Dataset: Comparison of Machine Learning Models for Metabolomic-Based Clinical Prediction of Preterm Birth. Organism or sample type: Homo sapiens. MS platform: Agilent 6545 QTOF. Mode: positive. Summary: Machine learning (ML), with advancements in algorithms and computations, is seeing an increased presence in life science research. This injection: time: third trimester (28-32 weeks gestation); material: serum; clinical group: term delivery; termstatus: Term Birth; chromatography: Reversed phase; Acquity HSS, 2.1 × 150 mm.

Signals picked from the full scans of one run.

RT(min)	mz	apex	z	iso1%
3.97	291.167	4.6e3	1	15
3.97	216.074	2.5e3	-	-
3.97	345.176	1.0e3	-	-
3.98	144.081	4.8e3	1	11
3.98	404.214	3.1e3	1	20
3.98	589.318	2.5e3	-	-
3.98	218.138	1.7e3	-	-
3.99	515.282	4.3e3	1	24
3.99	478.250	1.5e3	-	-
3.99	654.346	1.4e3	1	41
3.99	499.251	1.2e3	1	24
3.99	386.203	1.7e3	1	27
3.99	283.114	1.1e3	-	-
3.99	265.104	9.5e2	-	-
4.00	158.048	3.9e3	2	19
4.00	137.534	3.3e3	-	-
4.00	189.013	2.5e3	-	-
4.00	388.219	2.1e3	1	25
4.00	764.429	1.6e3	-	-
4.00	151.073	1.4e3	-	-
4.00	245.185	1.1e3	-	-
4.00	138.066	9.7e2	-	-
4.00	154.050	2.1e3	-	-
4.00	559.308	2.0e3	-	-
4.00	176.033	1.3e3	-	-
4.01	179.067	4.2e3	1	9
4.01	290.158	1.6e3	-	-
4.01	97.065	1.5e3	-	-
4.02	175.034	6.9e3	-	-
4.02	199.057	1.7e3	-	-
4.02	239.088	2.7e3	1	11
4.02	358.206	2.3e3	-	-
4.02	257.098	1.8e3	-	-
4.02	226.106	1.4e3	-	-
4.02	198.109	9.6e2	-	-
4.03	223.153	1.5e3	-	-
4.03	728.381	1.2e3	1	38
4.04	253.104	2.6e3	1	16
4.04	255.120	2.2e3	1	18
4.04	667.376	1.5e3	-	-
4.04	700.387	2.9e3	1	37
4.04	303.139	2.2e3	-	-
4.04	536.270	2.2e3	1	25
4.04	616.368	1.5e3	-	-
4.05	104.070	1.7e3	-	-
4.05	128.070	1.0e3	-	-
4.05	251.089	8.8e2	-	-
4.05	189.050	3.1e3	1	8
4.05	213.073	1.4e3	-	-
4.05	195.063	1.4e3	-	-
4.05	183.035	9.8e2	-	-
4.06	218.076	3.7e3	1	11
4.06	524.282	2.2e3	1	35
4.06	542.300	1.8e3	1	28
4.06	463.289	1.3e3	1	31
4.07	165.048	1.8e3	-	-
4.07	155.106	1.4e3	-	-
4.07	284.184	8.8e2	-	-
4.07	100.075	3.0e3	-	-
4.08	170.165	1.6e3	-	-
4.09	433.203	4.6e3	1	19
4.09	211.057	3.1e3	-	-
4.09	169.085	1.5e3	-	-
4.09	366.237	4.9e3	-	-
4.10	219.098	1.3e3	-	-
4.10	414.198	1.2e3	1	36
4.10	128.107	1.1e3	-	-
4.10	275.079	1.1e3	-	-
4.10	314.216	1.1e3	-	-
4.11	259.114	6.8e3	-	-
4.11	594.324	2.8e3	-	-
4.11	640.359	2.1e3	1	25
4.11	211.143	2.1e3	1	14
4.11	541.298	6.1e3	-	-
4.11	185.078	5.2e3	-	-
4.12	289.124	4.9e3	1	11
4.12	441.245	1.8e3	-	-
4.12	224.091	1.8e3	-	-
4.12	339.188	1.0e3	-	-
4.12	257.044	9.0e2	-	-
4.12	264.124	2.0e3	-	-
4.12	255.083	1.5e3	-	-
4.12	227.125	1.3e3	-	-
4.12	61.007	1.3e3	-	-
4.12	612.334	1.1e3	1	41
4.13	243.083	2.2e3	-	-
4.13	203.138	2.3e3	1	14
4.13	153.090	1.1e3	-	-
4.14	344.193	4.5e3	-	-
4.14	95.049	1.6e3	-	-
4.15	163.073	4.9e3	1	9
4.15	251.124	4.5e3	1	13
4.15	202.083	1.8e3	-	-
4.15	186.068	1.5e3	-	-
4.15	263.138	1.2e3	-	-
4.15	123.080	1.0e3	-	-
4.15	141.091	2.0e3	-	-
4.15	371.226	1.8e3	1	21
4.15	205.087	1.2e3	-	-
4.16	389.255	2.7e3	1	14
4.16	99.080	9.2e2	-	-
4.16	183.033	1.1e3	-	-
4.17	189.050	3.0e3	-	-
4.17	221.128	2.8e3	-	-
4.17	509.271	1.1e3	1	32
4.17	172.549	9.5e2	-	-
4.17	550.259	2.0e3	1	20
4.18	160.133	5.5e3	1	8
4.18	213.073	3.8e3	1	12
4.18	257.098	3.6e3	1	13
4.18	114.128	2.1e3	-	-
4.18	765.417	1.5e3	1	41
4.18	185.128	1.5e3	-	-
4.18	127.074	1.4e3	-	-
4.18	253.153	1.2e3	-	-
4.18	309.081	9.3e2	-	-
4.18	372.497	1.9e3	3	63
4.18	152.036	1.8e3	-	-
4.18	224.029	1.4e3	-	-
4.19	105.033	5.6e3	1	9
4.19	626.350	3.2e3	-	-
4.19	263.051	1.7e3	-	-
4.19	202.047	1.7e3	-	-
4.19	165.052	1.4e3	-	-
4.19	125.059	1.1e3	-	-
4.19	550.760	9.7e2	2	41
4.20	180.065	4.3e3	1	11
4.20	653.367	2.1e3	-	-
4.20	227.149	1.2e3	-	-
4.20	350.206	1.0e3	-	-
4.20	218.063	9.4e2	-	-
4.20	231.061	8.8e2	-	-
4.20	333.149	5.5e3	1	13
4.20	197.115	3.1e3	-	-
4.20	137.071	1.1e3	-	-
4.21	627.352	1.1e3	1	25
4.21	345.177	9.7e2	-	-
4.21	193.143	4.6e3	-	-
4.21	291.166	1.7e3	-	-
4.21	583.292	9.5e2	1	34
4.21	117.091	9.1e2	-	-
4.22	116.049	5.7e3	-	-
4.22	222.148	1.4e3	-	-
4.22	614.780	6.4e3	2	57
4.22	402.862	2.5e3	3	61
4.22	312.136	1.6e3	-	-
4.22	148.562	1.2e3	-	-
4.23	811.455	2.8e3	1	44
4.23	235.094	2.6e3	-	-
4.23	123.081	2.5e3	1	13
4.23	622.763	2.1e3	2	64
4.23	625.771	1.6e3	2	64
4.23	235.064	1.3e3	-	-
4.23	301.095	1.0e3	-	-
4.23	839.449	9.0e2	-	-
4.23	420.835	8.9e2	3	79
4.23	415.511	5.1e3	3	74
4.23	353.490	3.0e3	3	54
4.23	362.240	2.2e3	1	19
4.24	402.234	6.1e3	1	18
4.24	311.886	2.7e3	2	23
4.24	521.748	2.5e3	2	51
4.24	529.731	1.1e3	2	58
4.25	287.145	2.1e3	1	21
4.25	778.444	1.1e3	-	-
4.25	686.807	3.2e3	2	67
4.25	670.376	3.0e3	1	35
4.25	347.899	2.1e3	2	32
4.25	348.150	1.8e3	-	-
4.25	723.402	1.4e3	1	46
4.25	727.436	1.0e3	-	-
4.25	129.091	8.7e2	-	-
4.26	652.366	5.7e3	-	-
4.26	477.229	5.3e3	1	17
4.26	463.529	3.1e3	3	73
4.26	705.392	2.4e3	-	-
4.26	450.880	2.3e3	3	64
4.26	434.518	1.9e3	3	83
4.26	694.789	1.1e3	2	63
4.26	421.870	1.0e3	3	79
4.26	697.797	8.8e2	2	64
4.26	986.565	8.8e2	1	84
4.26	751.427	2.2e3	1	26
4.26	643.290	1.8e3	2	63
4.26	207.062	1.3e3	-	-
4.26	876.486	1.1e3	1	53
4.26	326.141	1.0e3	-	-
4.26	768.847	1.0e3	2	85
4.26	504.777	9.1e2	-	-
4.27	635.350	2.1e3	1	45
4.27	253.140	1.4e3	-	-
4.27	361.151	9.3e2	-	-
4.27	364.221	9.0e2	-	-
4.27	950.517	9.0e2	1	55
4.27	668.362	9.0e2	-	-
4.27	229.104	5.6e3	-	-
4.27	209.078	3.3e3	-	-
4.27	175.073	1.3e3	-	-
4.27	179.154	1.0e3	-	-
4.28	267.178	1.4e3	-	-
4.28	224.090	1.3e3	-	-
4.28	162.127	1.1e3	-	-
4.29	177.052	1.8e3	-	-
4.29	208.094	1.4e3	-	-
4.29	109.064	9.6e2	-	-
4.30	227.089	4.1e3	1	12
4.30	169.086	3.3e3	-	-
4.30	273.130	1.8e3	1	20
4.30	319.170	1.8e3	-	-
4.30	738.420	9.6e2	-	-
4.31	254.174	1.5e3	-	-
4.31	706.394	1.0e3	-	-
4.31	234.109	3.1e3	1	14
4.31	194.115	1.2e3	-	-
4.31	358.242	1.1e3	-	-
4.31	627.318	9.5e2	1	37
4.31	441.738	8.9e2	-	-
4.32	175.034	5.6e3	1	7
4.32	271.114	1.9e3	-	-
4.32	862.494	1.8e3	-	-
4.32	552.313	1.8e3	-	-
4.32	415.252	1.1e3	-	-
4.33	211.093	4.5e3	1	10
4.33	153.090	1.3e3	-	-
4.33	489.222	3.5e3	3	78
4.33	781.444	2.3e3	-	-
4.33	456.248	1.4e3	1	28
4.33	507.194	8.9e2	3	62
4.34	744.320	4.6e3	2	71
4.34	501.871	4.6e3	3	74
4.34	376.655	3.3e3	2	42
4.34	737.418	2.2e3	-	-
4.34	174.068	1.9e3	-	-
4.34	752.302	1.4e3	2	82
4.34	376.906	2.0e3	-	-
4.34	755.310	1.3e3	2	74
4.34	923.526	9.7e2	1	32
4.34	386.203	9.1e2	1	34
4.35	214.105	4.8e3	-	-
4.35	197.078	4.5e3	1	9
4.35	211.132	1.8e3	-	-
4.35	400.219	1.4e3	-	-
4.35	136.075	1.1e3	-	-
4.35	782.447	9.5e2	-	-
4.36	154.086	5.0e3	1	10
4.36	273.095	4.3e3	1	13
4.36	763.434	4.2e3	-	-
4.36	989.565	2.2e3	-	-
4.36	746.418	1.1e3	1	54
4.36	196.094	4.1e3	-	-
4.36	114.091	1.6e3	-	-
4.37	189.050	1.4e3	-	-
4.37	620.340	1.0e3	-	-
4.37	120.055	2.7e3	-	-
4.37	166.122	2.5e3	1	15
4.38	816.460	1.3e3	-	-
4.38	213.110	6.3e3	-	-
4.39	764.435	1.8e3	-	-
4.39	446.258	1.2e3	-	-
4.39	419.756	9.7e2	-	-
4.39	451.213	4.8e3	1	20
4.39	161.057	1.0e3	-	-
4.40	235.070	5.6e3	1	8
4.41	377.176	2.4e3	1	14
4.41	475.289	1.1e3	-	-
4.41	609.789	1.6e3	2	55
4.41	284.146	1.3e3	-	-
4.41	516.299	9.3e2	-	-
4.41	616.342	9.2e2	-	-
4.41	739.329	8.8e2	2	76
4.42	521.255	5.4e3	1	20
4.42	303.165	1.0e3	-	-
4.42	402.234	6.2e3	1	19
4.42	267.170	1.6e3	1	19
4.43	223.093	5.3e3	-	-
4.43	516.758	1.4e3	2	52
4.43	183.101	1.8e3	-	-
4.43	506.277	1.6e3	2	58
4.43	263.115	1.3e3	3	37
4.44	497.271	2.7e3	-	-
4.44	990.568	1.2e3	-	-
4.44	394.166	9.3e2	2	39
4.44	347.160	2.3e3	1	18
4.44	253.152	9.9e2	-	-
4.45	171.099	2.1e3	-	-
4.45	671.344	1.0e3	-	-
4.45	248.124	9.3e2	-	-
4.46	275.136	5.9e3	1	15
4.46	253.104	2.0e3	1	18
4.46	497.773	1.4e3	-	-
4.46	892.512	1.1e3	-	-
4.46	486.280	1.1e3	2	61
4.47	455.261	4.7e3	1	24
4.47	285.130	2.2e3	1	16
4.47	209.115	1.5e3	-	-
4.47	257.098	2.6e3	1	17
4.47	875.503	1.4e3	-	-
4.47	254.174	1.2e3	1	23
4.48	513.302	5.2e3	-	-
4.48	241.104	3.3e3	-	-
4.48	185.128	3.1e3	1	11
4.48	257.135	2.5e3	-	-
4.48	331.171	1.4e3	-	-
4.48	402.268	1.2e3	-	-
4.48	251.088	1.0e3	-	-
4.49	240.179	5.1e3	1	9
4.49	407.223	4.0e3	1	19
4.49	874.502	2.6e3	-	-
4.49	205.083	1.6e3	-	-
4.49	562.313	1.1e3	2	48
4.49	223.153	9.5e2	-	-
4.49	848.486	1.4e3	1	43
4.49	120.080	1.2e3	-	-
4.50	258.130	5.0e3	-	-
4.50	179.067	1.6e3	-	-
4.50	153.090	1.3e3	-	-
4.50	254.135	2.6e3	-	-
4.50	328.232	1.3e3	-	-
4.50	232.154	1.1e3	-	-
4.51	175.074	3.2e3	1	14
4.51	194.115	1.8e3	-	-
4.52	552.806	2.9e3	2	64
4.52	511.286	1.3e3	-	-
4.52	818.476	6.9e3	1	37
4.53	207.099	1.5e3	1	25
4.53	541.814	1.2e3	1	28
4.53	283.162	1.1e3	-	-
4.53	172.097	1.4e3	-	-
4.53	530.824	9.4e2	2	73
4.54	561.811	1.9e3	-	-
4.54	514.305	1.4e3	-	-
4.54	715.370	9.3e2	-	-
4.54	608.340	3.0e3	1	39
4.54	495.239	2.8e3	1	23
4.54	567.325	1.3e3	-	-
4.54	237.167	8.7e2	-	-
4.55	565.281	5.1e3	1	25
4.55	289.160	1.4e3	-	-
4.55	560.322	1.3e3	-	-
4.55	490.285	1.1e3	-	-
4.55	129.090	9.7e2	-	-
4.55	123.044	9.7e2	-	-
4.55	369.181	9.0e2	-	-
4.56	218.175	4.6e3	1	13
4.56	170.117	2.3e3	-	-
4.56	617.345	1.9e3	2	71
4.56	608.841	1.8e3	-	-
4.56	224.128	9.5e2	-	-
4.56	188.128	9.3e2	-	-
4.56	559.813	8.8e2	-	-
4.57	386.203	2.1e3	1	29
4.57	248.125	1.6e3	-	-
4.57	294.690	8.9e2	-	-
4.57	195.099	3.7e3	-	-
4.57	269.098	2.9e3	1	12
4.58	566.329	3.3e3	-	-
4.58	588.373	3.1e3	1	32
4.58	253.140	1.7e3	-	-
4.58	985.570	1.6e3	1	59
4.58	421.203	1.1e3	-	-
4.58	664.375	1.6e3	-	-
4.58	123.080	1.3e3	-	-
4.58	358.208	1.3e3	1	21
4.60	520.331	5.6e3	1	18
4.60	347.166	4.2e3	-	-
4.60	930.546	1.5e3	-	-
4.61	402.234	1.7e3	1	27
4.62	83.530	1.3e3	-	-
4.63	104.044	5.5e3	-	-
4.63	209.078	3.4e3	-	-
4.63	193.079	2.8e3	1	11
4.63	251.146	2.7e3	2	29
4.63	138.062	2.0e3	-	-
4.63	118.050	1.4e3	-	-
4.63	211.143	1.2e3	-	-
4.63	393.180	1.1e3	-	-
4.63	143.059	1.0e3	-	-
4.63	106.991	9.3e2	-	-
4.63	212.058	9.0e2	-	-
4.63	239.087	3.3e3	1	10
4.63	172.144	1.4e3	-	-
4.64	249.109	3.3e3	-	-
4.64	245.086	2.0e3	-	-
4.64	475.324	1.3e3	1	23
4.64	203.044	1.1e3	-	-
4.64	759.396	1.0e3	-	-
4.65	221.078	2.3e3	-	-
4.65	451.249	2.1e3	1	19
4.65	469.277	9.9e2	-	-
4.66	192.101	2.1e3	-	-
4.67	609.308	4.7e3	1	23
4.67	307.099	4.5e3	-	-
4.68	183.062	5.0e3	1	9
4.68	929.544	3.2e3	-	-
4.68	205.044	2.8e3	-	-
4.68	663.874	2.0e3	-	-
4.68	604.353	1.2e3	-	-
4.68	199.028	1.1e3	-	-
4.68	243.114	8.8e2	-	-
4.68	195.099	3.6e3	-	-
